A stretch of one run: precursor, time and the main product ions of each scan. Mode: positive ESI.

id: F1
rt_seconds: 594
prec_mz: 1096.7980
mz_values: [307.2632,308.2676,263.2370,133.0860,245.2272,177.1125,309.2750,921.5228,614.3921,264.2402,89.0613,369.3008,239.1489,922.5316,351.2910,325.2721,195.1233,246.2296,221.1400,333.2784,149.1341]
intensity_values: [999,213,182,146,108,77,77,57,47,47,46,36,31,26,26,25,25,22,21,21,20]

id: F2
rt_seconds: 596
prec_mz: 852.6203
mz_values: [307.2635,308.2677,133.0865,263.2374,833.4742,177.1123,245.2270,165.0915,89.0610,239.1494,309.2757,195.1227,789.4421,95.0873,834.4788,283.1746,123.1172,428.4247,821.6120,221.1393,838.5096,166.0914,109.1024,179.1431,149.1336,613.3405,264.2433,481.2615,426.4049,246.2307,144.0788,569.3163,147.1180]
intensity_values: [999,218,200,111,98,97,97,96,68,53,51,46,39,39,35,34,31,30,29,28,28,26,26,26,24,24,23,22,22,21,21,21,20]

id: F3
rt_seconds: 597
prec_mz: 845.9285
mz_values: [307.2631,416.4256,165.0914,133.0862,308.2672,842.1021,842.6012,263.2358,177.1128,245.2267,417.4276,843.1071,89.0608,309.2766,414.4103,239.1482,109.1011,195.1228,166.0939,821.6094,184.0730,838.5052,283.1742,789.4420,399.3976,221.1372,842.7740,843.5984,123.1174,137.1312,161.1329,121.1008,661.6141,95.0863,149.1306,525.2889]
intensity_values: [999,332,279,252,237,200,165,120,94,93,90,88,83,68,59,54,48,46,43,42,40,40,38,37,36,34,34,31,31,29,29,29,27,26,25,24]

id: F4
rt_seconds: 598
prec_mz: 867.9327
mz_values: [307.2630,864.1157,864.6169,308.2671,165.0915,133.0861,867.9225,436.4499,263.2366,177.1129,865.1212,245.2256,89.0608,865.6330,309.2761,195.1232,437.4534,239.1509,109.1027,821.6128,864.8137,861.0265,135.1146,166.0949,569.3176,865.8197,283.1754,147.1180,221.1409,264.2387,149.1320,419.4245,863.6113,351.2890,95.0872,401.4152]
intensity_values: [999,286,248,223,210,205,177,126,119,119,116,93,89,72,67,63,61,43,42,38,37,33,33,32,31,31,31,30,30,28,28,27,27,27,26,26]

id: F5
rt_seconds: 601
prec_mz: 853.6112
mz_values: [307.2634,308.2670,133.0866,165.0913,263.2371,177.1108,833.4714,245.2251,89.0611,195.1234,239.1496,430.4437,575.5011,309.2738,283.0203,283.1757,789.4395,428.4246,95.0870,109.1020,834.4721,161.1327,821.6140,149.1325,613.3417,351.2910,166.0942,569.3150,289.2551,657.3691,175.1490,184.0746,838.5076,137.1342,264.2413,327.2017]
intensity_values: [999,220,183,121,112,100,97,77,59,52,49,46,45,45,40,40,38,38,36,33,29,29,28,27,26,25,24,24,23,22,22,22,21,21,20,20]

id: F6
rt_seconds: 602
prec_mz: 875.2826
mz_values: [307.2635,133.0857,308.2669,263.2369,89.0608,165.0913,177.1121,245.2264,309.2752,195.1233,239.1494,446.4337,123.1165,821.6124,729.4069,221.1378,283.1736,444.4555,264.2403,283.2630,109.1009,95.0868,166.0922,833.4702,351.2917,569.3168]
intensity_values: [999,226,200,117,101,99,89,81,70,59,50,34,34,31,29,29,29,27,26,26,26,24,23,22,22,20]

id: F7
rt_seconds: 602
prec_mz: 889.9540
mz_values: [307.2633,133.0861,165.0914,308.2672,263.2379,177.1125,89.0608,245.2262,195.1223,309.2748,886.1301,886.6270,239.1497,429.3706,166.0937,460.4522,821.6104,751.4188,887.1380,283.1734,221.1395,95.0868,351.2909,147.1169,283.2638,161.1351,264.2394,123.1171,525.2872,134.0901,137.1329,109.1006,327.2008,246.2304,175.0951,887.6061]
intensity_values: [999,266,258,227,139,131,89,84,81,71,66,62,50,50,45,41,38,36,33,30,29,28,28,27,27,26,26,25,24,24,24,23,22,21,21,21]

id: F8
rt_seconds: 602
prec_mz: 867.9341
mz_values: [307.2631,864.1149,864.6179,133.0866,165.0913,308.2679,436.4510,263.2374,865.1193,177.1127,89.0607,245.2264,309.2749,865.6314,239.1485,195.1230,821.6155,437.4550,95.0861,166.0909,109.1021,161.1332,163.1491,419.4256,864.8160,283.1778,865.8170,438.4667,135.1175,401.4109,863.6125,149.1328,221.1378,123.1158,613.3462,525.2881]
intensity_values: [999,286,236,231,199,197,148,147,114,102,97,95,81,71,58,55,43,42,42,37,34,34,33,29,29,29,29,28,28,27,27,26,26,25,24,23]

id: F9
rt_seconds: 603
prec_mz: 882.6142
mz_values: [307.2633,308.2662,133.0860,263.2370,177.1121,245.2256,879.1471,89.0608,309.2749,195.1223,879.6458,239.1479,165.0911,878.6472,569.3139,221.1383,729.4047,821.6112,283.1745,877.4949,264.2406,161.1312,95.0856,246.2312,351.2923,525.2880,149.1332,878.5071,613.3430,147.1175,751.4200,166.0897,777.5847,97.1032]
intensity_values: [999,209,184,118,100,90,88,75,69,60,59,50,50,50,40,39,34,32,32,29,28,25,24,24,24,23,23,23,23,22,22,22,21,21]

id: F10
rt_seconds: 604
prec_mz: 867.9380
mz_values: [307.2631,864.1165,864.6176,133.0859,308.2657,165.0908,436.4513,263.2383,865.1202,177.1130,245.2255,89.0608,865.6301,309.2743,195.1230,239.1487,437.4547,95.0856,864.8193,283.1739,821.6152,123.1174,865.8148,166.0913,437.2358,419.4242,438.4638,264.2403,401.4149,581.3586,137.1323,221.1387,581.8593,97.1028,121.1014,163.1480]
intensity_values: [999,262,242,209,209,171,139,125,104,92,87,77,68,66,62,49,48,38,38,38,37,35,34,33,32,30,29,28,26,26,26,26,26,25,24,24]

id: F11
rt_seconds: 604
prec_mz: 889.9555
mz_values: [307.2634,165.0910,133.0864,308.2676,263.2370,177.1125,89.0609,245.2262,195.1236,309.2749,886.1304,239.1480,886.6304,429.3727,460.4506,166.0932,221.1399,887.1259,283.1729,751.4218,149.1324,95.0869,109.1002,773.4296,821.6089,751.9236,685.3825,264.2410,163.1481,151.1485,144.0785,351.2887,147.1183,161.1324,165.1645,428.3661]
intensity_values: [999,285,244,209,132,107,101,100,83,69,68,59,56,53,35,32,32,30,28,26,25,25,24,24,24,24,24,23,23,22,22,22,22,22,21,21]

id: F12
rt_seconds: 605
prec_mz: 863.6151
mz_values: [307.2632,863.6142,133.0859,308.2666,165.0909,263.2370,833.4743,436.4508,177.1123,89.0605,245.2267,195.1234,309.2741,861.9178,834.4774,239.1496,166.0933,417.4104,221.1394,581.3598,431.4431,861.5805,437.4545,264.2412,144.0760,81.0710,821.6096,109.1006,430.4413,135.1162,95.0863,707.3933,97.1019,188.1040,861.0237,283.1742]
intensity_values: [999,272,215,214,155,130,115,105,99,92,77,57,56,49,48,45,43,33,33,32,31,31,31,30,29,29,29,28,28,27,27,26,26,26,25,25]

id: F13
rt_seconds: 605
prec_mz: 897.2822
mz_values: [307.2634,133.0863,308.2670,897.2710,263.2380,177.1120,245.2254,89.0608,309.2738,239.1495,195.1231,165.0921,264.2399,751.4161,283.1754,821.6093,166.0919,481.2630,351.2918,613.3427,109.1011,137.1331,221.1386,147.1149,246.2298,95.0863,163.1473,773.4318,144.0768]
intensity_values: [999,228,219,167,127,114,92,80,72,66,62,51,33,30,28,28,27,27,27,26,24,23,23,22,22,22,21,21,20]

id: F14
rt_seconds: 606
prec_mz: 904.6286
mz_values: [307.2632,133.0858,308.2664,165.0906,177.1117,263.2366,901.1625,309.2763,245.2249,89.0608,195.1236,901.6625,474.4330,239.1500,900.6559,902.7929,902.1636,109.1003,283.1751,166.0900,283.2616,289.2523,221.1380,165.1645,773.4348,264.2418,773.9349,95.0864,821.6125,475.4334,613.3405,134.0901,327.2025,246.2292,429.3743,97.1019]
intensity_values: [999,258,228,146,145,129,101,86,82,80,68,62,58,57,51,41,34,33,30,28,27,27,27,26,26,25,25,24,24,24,23,23,22,21,21,21]

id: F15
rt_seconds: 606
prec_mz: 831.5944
mz_values: [307.2634,165.0909,575.5032,308.2664,402.4095,133.0861,385.3812,263.2368,177.1125,789.4426,245.2258,309.2787,89.0610,403.4142,576.5051,239.1473,195.1231,166.0942,123.1170,151.1476,790.4523,821.6093,386.3855,147.1177,163.1488,109.1016,264.2405,221.1391,149.1329,95.0870,137.1346,144.0767,165.1650,283.1741,828.9078,184.0722]
intensity_values: [999,327,242,223,215,184,121,119,117,116,101,92,75,73,72,55,45,41,40,40,40,38,37,34,34,33,32,31,30,30,29,29,27,27,26,25]

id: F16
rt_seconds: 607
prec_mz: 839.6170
mz_values: [307.2634,308.2663,133.0858,263.2373,576.5067,789.4456,177.1131,245.2278,165.0910,575.5026,416.4237,89.0606,309.2737,195.1225,790.4505,239.1482,833.4689,577.5085,408.4204,109.1016,95.0862,166.0912,559.3452,175.1475,137.1324,123.1176,283.1771,179.1441,184.0736,163.1473,289.2511,816.4997,657.3696,559.8444,264.2419,246.2289]
intensity_values: [999,203,188,144,132,103,101,90,88,81,71,61,60,49,48,46,44,38,36,33,33,31,29,25,24,23,23,23,23,23,23,22,21,21,21,21]

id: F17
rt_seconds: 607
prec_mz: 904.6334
mz_values: [307.2629,308.2668,133.0857,165.0911,263.2365,177.1121,901.1601,309.2763,89.0605,901.6602,245.2265,195.1232,474.4316,239.1490,900.6515,283.1760,902.1626,902.8028,773.4314,221.1378,137.1320,429.3712,475.4325,149.1319,327.2011,163.1501,161.1338,95.0858,134.0904,109.1022,289.2525,351.2877,393.2108,821.6147,166.0933,264.2398]
intensity_values: [999,239,234,145,135,114,106,89,87,80,74,69,58,52,37,34,33,32,29,29,26,26,26,26,26,25,25,24,23,23,23,22,21,21,21,20]

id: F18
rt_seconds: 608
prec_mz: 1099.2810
mz_values: [307.2633,1099.2770,263.2367,308.2672,133.0867,245.2255,921.5241,309.2757,177.1123,89.0613,369.3001,922.5297,264.2401,614.3921,351.2900,123.1179,614.8934,195.1249,325.2760,283.1748,149.1328,246.2304,239.1503]
intensity_values: [999,349,199,197,116,89,79,67,57,45,42,39,38,37,31,27,24,24,22,22,21,20,20]

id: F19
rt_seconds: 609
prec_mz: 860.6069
mz_values: [307.2633,133.0864,165.0909,308.2665,430.4419,283.0186,263.2368,177.1126,833.4697,245.2262,89.0608,858.8068,431.4439,195.1228,857.1337,309.2723,436.4519,166.0925,857.5167,239.1491,834.4753,123.1178,95.0863,857.6354,428.4261,417.4095,283.1733,581.3596,109.1020,246.2302,135.1162,221.1376,429.3721,575.5052,264.2415,570.3713]
intensity_values: [999,217,213,212,179,136,132,106,95,90,74,67,58,56,56,55,53,52,45,43,42,37,34,33,33,32,31,31,28,26,25,25,24,24,22,22]

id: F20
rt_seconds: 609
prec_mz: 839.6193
mz_values: [307.2631,308.2657,133.0860,576.5076,263.2374,789.4443,165.0913,245.2258,89.0605,177.1118,575.5043,309.2771,416.4281,195.1240,239.1480,790.4490,577.5109,833.4712,559.3441,166.0910,109.1017,283.1756,184.0735,137.1336,408.4173,264.2400,95.0870,569.3126,221.1390,161.1334,699.4713,821.6150,163.1476]
intensity_values: [999,204,184,138,115,103,100,93,89,88,72,69,53,48,47,47,46,45,41,34,34,34,31,31,29,27,26,26,25,24,24,24,22]

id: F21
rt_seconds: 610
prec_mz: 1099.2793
mz_values: [307.2632,1099.2771,308.2673,263.2371,133.0862,245.2267,921.5243,309.2759,177.1117,264.2416,922.5278,614.3940,614.8935,239.1487,351.2903,369.2994,166.0906,89.0602,289.2537,789.4423,179.1796]
intensity_values: [999,359,218,202,123,111,91,81,65,44,42,40,35,32,31,30,29,28,26,23,23]

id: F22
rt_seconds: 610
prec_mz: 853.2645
mz_values: [307.2633,308.2668,133.0865,263.2370,177.1122,833.4709,165.0912,309.2759,245.2268,89.0610,283.0186,575.5057,195.1222,239.1493,834.4761,430.4429,789.4456,569.3156,95.0870,123.1175,283.1749,221.1378,109.1008,428.4260,576.5041,166.0931,613.3391,161.1310,135.1178,351.2891,147.1175]
intensity_values: [999,199,175,115,102,96,76,71,70,69,62,58,50,46,39,38,31,31,31,30,27,26,25,25,24,24,24,23,22,22,21]

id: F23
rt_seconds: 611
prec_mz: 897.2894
mz_values: [307.2632,133.0864,308.2659,263.2374,177.1124,245.2265,89.0611,195.1217,309.2764,239.1478,165.0913,283.1751,221.1393,109.1026,264.2409,481.2630,751.4213,149.1323,134.0902,569.3081,773.4312,821.6053,613.3392,351.2903,97.1019,175.1482]
intensity_values: [999,226,211,140,103,82,72,71,67,53,51,39,37,35,32,25,25,24,23,23,23,22,21,21,20,20]

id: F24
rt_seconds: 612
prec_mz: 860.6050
mz_values: [307.2628,165.0906,308.2661,133.0864,430.4416,263.2367,283.0179,833.4722,245.2272,177.1116,89.0610,857.1318,858.8048,195.1227,309.2759,436.4502,239.1491,166.0927,834.4755,431.4433,857.6339,109.1016,857.5128,417.4095,428.4252,351.2884,221.1385,283.1747,575.5062,95.0861,137.1323,821.6099,856.6277,264.2394,858.5175,147.1160]
intensity_values: [999,220,203,188,184,124,113,101,90,83,75,65,63,63,53,52,51,50,45,45,41,33,32,30,29,28,28,27,27,27,25,24,23,23,23,23]

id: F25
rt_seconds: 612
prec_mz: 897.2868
mz_values: [307.2635,308.2666,133.0858,263.2365,177.1114,89.0612,245.2269,195.1224,309.2766,165.0916,239.1492,283.1764,481.2638,569.3174,264.2406,109.1018,283.2623,351.2912,166.0909,437.2353,95.0855,179.1408,821.6104,289.2516,163.1484,179.1801,751.4245]
intensity_values: [999,223,214,140,119,85,79,79,73,56,44,32,31,29,28,28,24,24,24,23,23,22,21,21,21,21,21]

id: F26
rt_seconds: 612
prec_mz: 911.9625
mz_values: [307.2638,308.2668,133.0865,263.2367,177.1127,89.0611,309.2774,195.1226,245.2269,239.1483,909.6645,109.1012,283.1753,743.4920,165.0911,525.2863,264.2415,283.2636,773.4306,95.0865,311.2924,221.1380,246.2277,161.1312,481.2624,165.1290,569.3170,123.1164,175.1494]
intensity_values: [999,245,228,129,115,80,77,70,67,63,41,32,32,31,27,26,26,25,25,24,24,24,23,23,22,22,21,20,20]

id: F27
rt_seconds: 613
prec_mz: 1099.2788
mz_values: [307.2630,1099.2767,308.2668,263.2362,133.0862,245.2267,309.2747,921.5262,177.1122,614.3957,369.3001,264.2406,614.8932,922.5289,89.0603,195.1227,351.2915,325.2740,239.1475,188.1043,283.1767,289.2532]
intensity_values: [999,347,202,195,107,107,86,79,67,42,37,36,34,33,32,29,29,26,25,24,23,21]

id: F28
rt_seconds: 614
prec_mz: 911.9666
mz_values: [307.2632,308.2663,133.0858,263.2366,177.1116,245.2265,309.2755,89.0610,195.1228,239.1465,909.6557,221.1385,525.2894,569.3150,283.1760,165.0907,109.1014,264.2412,311.2928,95.0855,488.4453,144.0763,351.2883,149.1326]
intensity_values: [999,224,218,129,105,84,71,68,61,49,42,32,30,29,27,25,24,22,22,21,20,20,20,20]

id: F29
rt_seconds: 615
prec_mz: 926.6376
mz_values: [307.2630,133.0862,308.2676,923.1729,263.2374,177.1127,195.1230,89.0611,923.6723,309.2759,245.2262,922.6685,239.1492,924.1750,502.4257,923.7321,165.0921,221.1370,109.1016,264.2388,311.2947,95.0864,161.1316,189.1660,163.1486,149.1336,121.1035,283.1747,924.7390,327.2000,613.3433,441.3752,166.0917,147.1160,175.1489]
intensity_values: [999,215,204,134,114,111,95,94,82,78,74,59,51,46,46,38,38,36,26,25,25,25,24,23,22,22,22,21,21,21,21,20,20,20,20]

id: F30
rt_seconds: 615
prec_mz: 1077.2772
mz_values: [307.2628,1077.2627,308.2662,263.2364,133.0863,245.2255,309.2766,177.1116,264.2400,877.4972,89.0609,325.2743,239.1485,878.5023,311.2939,333.2774,195.1226,369.2971,221.1386,289.2545,351.2873]
intensity_values: [999,267,188,169,125,92,85,58,44,43,37,28,26,25,25,24,24,23,22,21,21]

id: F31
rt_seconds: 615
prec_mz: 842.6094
mz_values: [307.2628,133.0867,308.2665,165.0906,842.6028,416.4259,789.4463,263.2378,177.1122,245.2262,309.2749,89.0608,790.4466,195.1234,417.4294,833.4741,166.0927,239.1487,559.3461,283.1744,838.9031,109.1016,699.4648,149.1327,123.1165,95.0860,839.2418,221.1389,184.0728,161.1327,137.1314,569.3193,151.1476,414.4088,657.3669,175.1474]
intensity_values: [999,206,192,165,160,150,133,105,89,73,66,61,51,50,40,40,38,37,36,35,32,31,31,28,28,27,26,26,24,24,23,23,22,22,22,22]

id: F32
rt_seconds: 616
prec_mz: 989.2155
mz_values: [307.2636,308.2659,989.2131,263.2364,133.0865,177.1121,245.2271,657.3673,309.2759,985.6611,89.0603,701.3941,985.9960,985.3218,239.1503,264.2408,195.1223,963.6178,151.0974,964.6243,987.7074,413.3262,283.1729,351.2878,919.5971,289.2542]
intensity_values: [999,236,230,157,155,76,72,62,61,50,42,38,33,33,31,28,27,27,25,24,24,23,22,22,21,20]

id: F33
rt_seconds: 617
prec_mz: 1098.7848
mz_values: [307.2634,1098.7745,308.2668,263.2371,133.0859,245.2264,921.5222,309.2771,614.3944,177.1121,264.2404,369.2998,922.5247,614.8929,89.0605,239.1488,144.0769,195.1225,246.2308,351.2896,325.2728,109.1018,188.1030]
intensity_values: [999,288,225,225,117,108,88,77,59,59,52,44,44,43,35,31,30,29,24,24,24,22,21]

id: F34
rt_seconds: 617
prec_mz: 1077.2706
mz_values: [307.2630,1077.2632,308.2672,263.2365,133.0862,245.2259,309.2751,177.1118,877.5015,264.2397,89.0605,239.1480,351.2894,369.2993,195.1237,878.5067,592.3819,592.8850,283.1769,246.2288]
intensity_values: [999,300,224,178,128,89,88,61,56,39,38,29,28,25,25,24,23,22,22,20]

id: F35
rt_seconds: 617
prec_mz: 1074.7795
mz_values: [307.2633,308.2668,263.2375,133.0861,245.2263,309.2770,177.1120,877.5005,264.2403,89.0605,239.1481,351.2900,195.1227,333.2793,369.2991,221.1371,325.2747,878.4971,123.1170,283.2650,592.3811,283.1764]
intensity_values: [999,222,180,118,90,82,72,43,41,35,29,29,27,25,23,22,22,21,21,21,21,21]

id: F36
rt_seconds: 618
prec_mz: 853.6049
mz_values: [307.2632,308.2660,133.0864,263.2363,165.0912,833.4712,177.1125,89.0609,245.2268,283.0184,309.2749,195.1236,239.1494,575.5051,430.4420,834.4724,95.0872,109.1018,789.4468,123.1170,166.0919,283.1735,149.1328,147.1162,144.0764,137.1318,175.1489,163.1474,569.3153,135.1173,161.1332,264.2392,289.2534,525.2874,657.3718,428.4261]
intensity_values: [999,212,210,110,102,101,83,78,73,60,57,53,51,50,48,40,38,36,34,26,24,23,23,23,23,23,23,22,22,22,22,21,21,21,21,21]

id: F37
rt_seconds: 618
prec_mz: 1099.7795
mz_values: [307.2631,1099.7793,263.2372,308.2671,245.2262,133.0867,921.5248,309.2760,177.1120,614.3937,264.2414,369.3007,89.0612,922.5281,614.8981,239.1496,195.1245,166.0896,188.1028,325.2735,144.0778,351.2907,283.2610,109.1014]
intensity_values: [999,263,213,203,113,113,96,78,61,56,45,43,42,38,33,25,25,25,23,22,22,22,20,20]

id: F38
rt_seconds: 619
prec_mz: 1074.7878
mz_values: [307.2633,308.2664,263.2368,133.0862,245.2267,309.2777,177.1137,877.4956,89.0608,264.2402,351.2877,195.1217,369.3000,239.1491,592.3828,246.2313,179.1786,221.1407,310.2825,878.5002]
intensity_values: [999,218,170,138,94,91,70,49,44,42,33,31,29,27,24,24,23,23,21,20]

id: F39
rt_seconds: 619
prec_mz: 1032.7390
mz_values: [307.2633,308.2668,1032.7363,133.0864,263.2365,177.1131,245.2275,309.2764,89.0605,311.2956,283.1747,745.4160,283.2648,1029.6859,239.1497,195.1231,1029.3494,327.2010,289.2533,413.3287]
intensity_values: [999,212,185,128,120,70,65,64,42,36,31,30,29,28,26,24,23,21,21,20]

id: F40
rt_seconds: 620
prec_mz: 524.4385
mz_values: [165.0911,191.1387,166.0949,192.1428,522.5980,88.0772,205.1220,137.0939,177.0873,112.0766,113.0834]
intensity_values: [999,848,135,95,71,45,42,23,23,21,20]

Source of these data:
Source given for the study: food metagenome
MS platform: maXis
Run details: extract: ethanol-water (9:1); material: beverage; setting: liquid; method: C18 reverse phase UHPLC, ESI positive, Bruker maXis impact HD; food category: beverage_nonalcoholic
Title: GFOP - Food - Beverage - Data set 1
MassIVE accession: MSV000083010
